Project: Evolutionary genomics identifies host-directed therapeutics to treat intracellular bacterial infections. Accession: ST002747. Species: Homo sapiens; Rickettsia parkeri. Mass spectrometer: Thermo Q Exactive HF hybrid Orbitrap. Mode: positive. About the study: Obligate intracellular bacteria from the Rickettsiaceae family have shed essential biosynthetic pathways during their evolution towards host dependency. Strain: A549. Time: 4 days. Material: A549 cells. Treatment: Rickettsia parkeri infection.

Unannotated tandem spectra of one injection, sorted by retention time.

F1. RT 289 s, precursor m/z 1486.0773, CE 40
104.1076/2 | 125.0001/21 | 184.0735/100
185.0769/10 | 704.5781/2 | 730.5390/5
731.5427/5 | 756.5549/5 | 757.5569/5
783.5735/4 | 784.5757/2

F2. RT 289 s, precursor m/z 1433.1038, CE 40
98.9848/5 | 104.1075/3 | 125.0001/19
184.0735/100 | 703.5754/7 | 730.5389/10
913.6055/2 | 1433.1067/5

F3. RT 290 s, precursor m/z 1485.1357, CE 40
104.1076/3 | 125.0001/19 | 184.0735/100
703.5754/7 | 782.5702/11 | 965.6378/2
1485.1392/6

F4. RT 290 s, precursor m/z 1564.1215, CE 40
125.0002/18 | 184.0736/100 | 185.0770/7
703.5755/6 | 704.5790/5

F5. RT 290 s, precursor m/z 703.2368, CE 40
60.0817/6 | 71.0739/2 | 86.0972/26
98.9848/2 | 104.1076/2 | 125.0003/19
184.0737/100

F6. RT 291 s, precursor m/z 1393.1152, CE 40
98.9848/5 | 104.1076/3 | 125.0002/18
184.0736/100 | 690.5443/16 | 703.5757/7
1393.1138/7

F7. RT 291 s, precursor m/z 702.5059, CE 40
60.0817/6 | 71.0739/3 | 86.0972/30
98.9851/3 | 104.1078/3 | 125.0002/21
184.0737/100

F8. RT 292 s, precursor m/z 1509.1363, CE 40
104.1076/3 | 125.0001/19 | 184.0736/100
703.5757/7 | 806.5707/12 | 989.6368/2
1509.1384/5

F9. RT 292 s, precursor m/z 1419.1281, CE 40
98.9848/5 | 104.1075/3 | 125.0002/19
184.0736/100 | 185.0768/4 | 703.5760/5
716.5599/13 | 1419.1267/6

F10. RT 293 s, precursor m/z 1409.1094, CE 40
98.9847/5 | 104.1075/3 | 125.0000/21
184.0733/100 | 185.0766/5 | 703.5750/7
706.5377/9 | 1409.1133/6

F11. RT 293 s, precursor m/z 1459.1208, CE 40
104.1076/3 | 125.0002/20 | 184.0736/100
703.5759/8 | 756.5552/12 | 939.6224/2
1459.1237/6

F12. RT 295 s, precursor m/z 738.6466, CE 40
60.0817/6 | 71.0738/3 | 86.0972/28
98.9849/3 | 104.1076/2 | 125.0002/20
184.0737/100
